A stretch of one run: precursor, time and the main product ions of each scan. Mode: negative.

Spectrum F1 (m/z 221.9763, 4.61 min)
# Less abundant (10 to 50%)
59.0177,42.0013,148.0354
# Abundant (over 50%)
46.9942

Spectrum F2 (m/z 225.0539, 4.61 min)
# Less abundant (10 to 50%)
59.0144
# Abundant (over 50%)
124.0066,79.9530

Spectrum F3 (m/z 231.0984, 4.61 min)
# Less abundant (10 to 50%)
61.9848,101.0677,171.1370
# Abundant (over 50%)
46.9952,74.0274,88.0432,112.0411

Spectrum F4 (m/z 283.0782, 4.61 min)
# Abundant (over 50%)
61.9892

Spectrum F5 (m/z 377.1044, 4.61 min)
# Less abundant (10 to 50%)
130.0896,377.1005,85.0382,205.9989,227.1383,266.1379,301.0548
# Abundant (over 50%)
148.0491,89.0242

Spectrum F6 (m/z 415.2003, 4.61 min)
# Low abundance (up to 10%)
59.0166,88.0380,116.0323,160.0597
# Less abundant (10 to 50%)
187.1124,184.0383,46.9981,113.0667,143.1174,143.1241,148.0525,165.0597,169.0862,184.0554,253.1361,323.1999
# Abundant (over 50%)
116.0671,415.2002

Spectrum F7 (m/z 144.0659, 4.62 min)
# Abundant (over 50%)
42.0022

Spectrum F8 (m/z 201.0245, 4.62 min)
# Low abundance (up to 10%)
80.9638,157.0784
# Abundant (over 50%)
59.0134

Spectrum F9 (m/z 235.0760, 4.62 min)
# Less abundant (10 to 50%)
61.9859,70.0305,75.0258,130.0640,159.0286,174.0500
# Abundant (over 50%)
78.9598,144.0435,154.0639

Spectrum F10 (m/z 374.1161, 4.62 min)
# Low abundance (up to 10%)
88.0433,186.1201,148.0406,184.0688
# Less abundant (10 to 50%)
78.9623
# Abundant (over 50%)
152.9949

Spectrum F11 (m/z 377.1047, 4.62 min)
# Less abundant (10 to 50%)
59.0144,116.0323,130.0864,114.0640,137.0361,154.0622,154.9967,156.0481,160.0633,205.9910,206.0131,276.0535
# Abundant (over 50%)
377.1033,148.0440,152.9967

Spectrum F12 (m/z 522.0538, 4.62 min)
# Low abundance (up to 10%)
335.0660,335.0995,336.0467
# Less abundant (10 to 50%)
335.0480,46.9971
# Abundant (over 50%)
148.0457

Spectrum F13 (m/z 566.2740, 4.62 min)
# Low abundance (up to 10%)
148.0372,205.9990,343.1519,380.0752,468.0963,469.1092,478.2314,524.2496,549.2657,116.0701
# Less abundant (10 to 50%)
395.0592,549.2427,195.0936,301.1257,484.0845,379.0869,468.1115
# Abundant (over 50%)
566.2693

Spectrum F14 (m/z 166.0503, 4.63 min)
# Abundant (over 50%)
45.9950

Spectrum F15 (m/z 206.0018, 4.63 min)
# Less abundant (10 to 50%)
46.8566,47.0000,148.0423
# Abundant (over 50%)
46.9943

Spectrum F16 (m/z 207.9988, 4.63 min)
# Less abundant (10 to 50%)
41.0037,59.0134,137.0427
# Abundant (over 50%)
46.9971

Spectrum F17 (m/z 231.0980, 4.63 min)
# Less abundant (10 to 50%)
47.9965,58.0287,59.0155,80.9651,83.9314,101.0691,148.0389
# Abundant (over 50%)
46.9991,88.0367,112.0396

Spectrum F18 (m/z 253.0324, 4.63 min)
# Less abundant (10 to 50%)
74.0069,94.0299,74.0214,74.0275,101.9979,129.1043,130.0768,155.0842,181.1637
# Abundant (over 50%)
100.0012,77.0043

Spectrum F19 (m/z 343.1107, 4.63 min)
# Less abundant (10 to 50%)
73.0370,283.2720
# Abundant (over 50%)
116.0338,148.0440,74.0251,111.0231,160.0598,283.2625

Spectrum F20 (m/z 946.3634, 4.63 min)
# Abundant (over 50%)
791.0547

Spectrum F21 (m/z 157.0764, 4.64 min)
# Abundant (over 50%)
59.0144

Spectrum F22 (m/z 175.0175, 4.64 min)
# Less abundant (10 to 50%)
57.0354,92.0484
# Abundant (over 50%)
59.0144

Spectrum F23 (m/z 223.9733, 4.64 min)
# Abundant (over 50%)
46.9952,59.0155

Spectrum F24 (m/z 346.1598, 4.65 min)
# Less abundant (10 to 50%)
128.0383,186.1334,74.0214,78.9585,88.0353,100.0068,111.0201,126.0176,155.0386,272.1034
# Abundant (over 50%)
148.0457,46.9981

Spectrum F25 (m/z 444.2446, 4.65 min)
# Less abundant (10 to 50%)
130.0607,286.1668,383.1878,383.2043,444.2453
# Abundant (over 50%)
128.0335,148.0406,150.0373,400.2062

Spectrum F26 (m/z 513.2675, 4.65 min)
# Abundant (over 50%)
513.2722,271.1424

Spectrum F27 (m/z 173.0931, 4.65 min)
# Abundant (over 50%)
136.9406

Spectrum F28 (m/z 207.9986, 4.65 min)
# Low abundance (up to 10%)
41.9994,48.9906,119.0454,137.0492
# Abundant (over 50%)
46.9962

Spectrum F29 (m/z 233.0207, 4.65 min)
# Low abundance (up to 10%)
154.9476
# Less abundant (10 to 50%)
59.0155
# Abundant (over 50%)
61.9892

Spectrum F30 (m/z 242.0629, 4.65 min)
# Less abundant (10 to 50%)
233.1386
# Abundant (over 50%)
128.0383,61.9870

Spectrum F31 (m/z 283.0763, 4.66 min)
# Abundant (over 50%)
61.9881

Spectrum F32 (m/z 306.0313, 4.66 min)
# Less abundant (10 to 50%)
84.0163,100.0377,112.0217,120.9695
# Abundant (over 50%)
46.9991,61.9870,148.0457

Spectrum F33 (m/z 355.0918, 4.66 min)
# Less abundant (10 to 50%)
100.0405,128.0399,250.0803,252.0976
# Abundant (over 50%)
148.0406,168.0263,235.0779

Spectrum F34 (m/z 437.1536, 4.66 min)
# Less abundant (10 to 50%)
146.0827,167.0442,173.1021,216.0903,217.1140,241.0878,252.0998,313.2216,88.0366,123.0540,128.0304
# Abundant (over 50%)
116.0686,144.0316,148.0388,184.0707,218.1027,258.1212,401.1625

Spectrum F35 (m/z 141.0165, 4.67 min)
# Abundant (over 50%)
59.0134

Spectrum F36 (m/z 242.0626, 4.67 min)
# Less abundant (10 to 50%)
59.0134,74.0202
# Abundant (over 50%)
128.0368,61.9903

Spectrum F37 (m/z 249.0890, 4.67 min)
# Low abundance (up to 10%)
40.0191,46.9962,74.0263,133.0406,143.0401,143.0519,149.0322
# Less abundant (10 to 50%)
105.0387,58.0320,128.0304,99.0550
# Abundant (over 50%)
61.9892

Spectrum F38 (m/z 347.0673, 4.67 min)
# Low abundance (up to 10%)
116.0323,152.9984,160.0563,160.0651,74.0263,84.0112,100.0462,164.0702,167.9936,246.0615,315.0249
# Less abundant (10 to 50%)
148.0441,100.0392
# Abundant (over 50%)
128.0368,46.9972

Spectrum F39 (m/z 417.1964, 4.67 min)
# Less abundant (10 to 50%)
357.1711,373.1654,116.0702,152.0735,157.0766,160.0651,187.1048,194.0450,200.1284,200.1443,313.1100,343.1754,371.2001,415.2061
# Abundant (over 50%)
343.1624,148.0475

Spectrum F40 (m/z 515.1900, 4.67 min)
# Less abundant (10 to 50%)
148.0406,167.0824,211.0677,218.1215,227.1024,227.1172,281.1170,287.0638,325.1025,357.1684
# Abundant (over 50%)
515.1908,189.0665

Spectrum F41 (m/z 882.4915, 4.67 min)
# Low abundance (up to 10%)
838.4575,156.0464,189.0646,189.0723,515.1716,838.4249
# Abundant (over 50%)
882.4827

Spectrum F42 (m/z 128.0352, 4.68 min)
# Abundant (over 50%)
82.0294,128.0336

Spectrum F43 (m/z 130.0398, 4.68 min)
# Less abundant (10 to 50%)
44.9951
# Abundant (over 50%)
58.0298

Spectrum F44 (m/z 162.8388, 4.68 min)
# Less abundant (10 to 50%)
91.0281,102.0533
# Abundant (over 50%)
61.9903

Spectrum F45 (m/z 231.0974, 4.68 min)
# Less abundant (10 to 50%)
46.9952,58.0309,83.9250,88.0380,110.0201,112.0367,120.0441,127.0244,131.0820
# Abundant (over 50%)
59.0134,74.0239,61.9881,101.0692

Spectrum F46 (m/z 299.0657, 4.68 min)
# Less abundant (10 to 50%)
61.9892,73.0383,78.9211,126.0539,129.0356,156.9816,173.0061,180.0647,216.9961,223.0193
# Abundant (over 50%)
59.0134,128.0352,46.9991

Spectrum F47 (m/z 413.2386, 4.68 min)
# Low abundance (up to 10%)
160.0634,116.0369,119.0332,59.0112,89.0269,100.0378,351.2263,383.2156
# Abundant (over 50%)
128.0336

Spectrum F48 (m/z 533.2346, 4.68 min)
# Less abundant (10 to 50%)
128.0400,148.0475,383.2348,160.0580,173.0892,186.0856,186.0971,369.1805
# Abundant (over 50%)
533.2416

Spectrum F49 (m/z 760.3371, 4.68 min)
# Low abundance (up to 10%)
662.3159,673.4458,692.3596,694.3020,706.3162
# Less abundant (10 to 50%)
760.3394,694.3612,706.3386,724.4002,533.2189,725.3725
# Abundant (over 50%)
724.3549

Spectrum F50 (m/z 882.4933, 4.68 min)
# Low abundance (up to 10%)
724.3057,331.0810,490.6733,683.1215,694.3427,725.3649,760.3162,822.4187,838.4371,838.4941,839.4749
# Less abundant (10 to 50%)
724.3473
# Abundant (over 50%)
882.4869

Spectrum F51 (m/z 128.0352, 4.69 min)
# Abundant (over 50%)
82.0319,128.0335

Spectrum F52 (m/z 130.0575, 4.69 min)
# Less abundant (10 to 50%)
58.0330
# Abundant (over 50%)
42.0012,58.0287

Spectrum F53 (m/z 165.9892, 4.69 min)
# Abundant (over 50%)
166.0523

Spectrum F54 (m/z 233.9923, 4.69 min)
# Less abundant (10 to 50%)
61.9903,58.0330,59.0155,74.0178,74.0298,82.0268,87.0060
# Abundant (over 50%)
128.0367

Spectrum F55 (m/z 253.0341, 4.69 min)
# Abundant (over 50%)
100.0040,128.0319,173.0891

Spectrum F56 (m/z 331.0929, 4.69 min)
# Low abundance (up to 10%)
88.0406,100.0419,160.0615,186.1276,186.1200,228.1665
# Less abundant (10 to 50%)
148.0423,46.9962
# Abundant (over 50%)
128.0335

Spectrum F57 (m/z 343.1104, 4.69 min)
# Low abundance (up to 10%)
88.0393,160.0632,74.0250,87.0572,148.0423,61.9859,228.1686
# Abundant (over 50%)
128.0335

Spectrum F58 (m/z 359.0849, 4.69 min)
# Low abundance (up to 10%)
160.0632,59.0101
# Abundant (over 50%)
128.0351

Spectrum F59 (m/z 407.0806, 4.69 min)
# Low abundance (up to 10%)
46.9942,59.0133,186.0490,204.0493,207.9922,216.0531,216.0696,278.0343,306.0858,306.1006
# Less abundant (10 to 50%)
315.0296,160.0597,100.0377,186.0375,225.9982,306.0760
# Abundant (over 50%)
128.0335

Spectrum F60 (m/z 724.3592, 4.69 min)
# Low abundance (up to 10%)
315.0346,537.2625,662.3117,692.3110,692.3405,706.3231,706.3605
# Less abundant (10 to 50%)
724.3543,298.1460,695.3497
# Abundant (over 50%)
694.3422

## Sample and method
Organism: Homo sapiens
Mass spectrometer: ABI Sciex 6600 TripleTOF
Study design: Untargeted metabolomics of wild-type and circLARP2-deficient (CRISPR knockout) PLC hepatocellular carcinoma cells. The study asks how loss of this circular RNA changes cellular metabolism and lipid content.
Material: Cultured cells
Strain: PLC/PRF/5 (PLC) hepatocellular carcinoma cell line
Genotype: wild type
This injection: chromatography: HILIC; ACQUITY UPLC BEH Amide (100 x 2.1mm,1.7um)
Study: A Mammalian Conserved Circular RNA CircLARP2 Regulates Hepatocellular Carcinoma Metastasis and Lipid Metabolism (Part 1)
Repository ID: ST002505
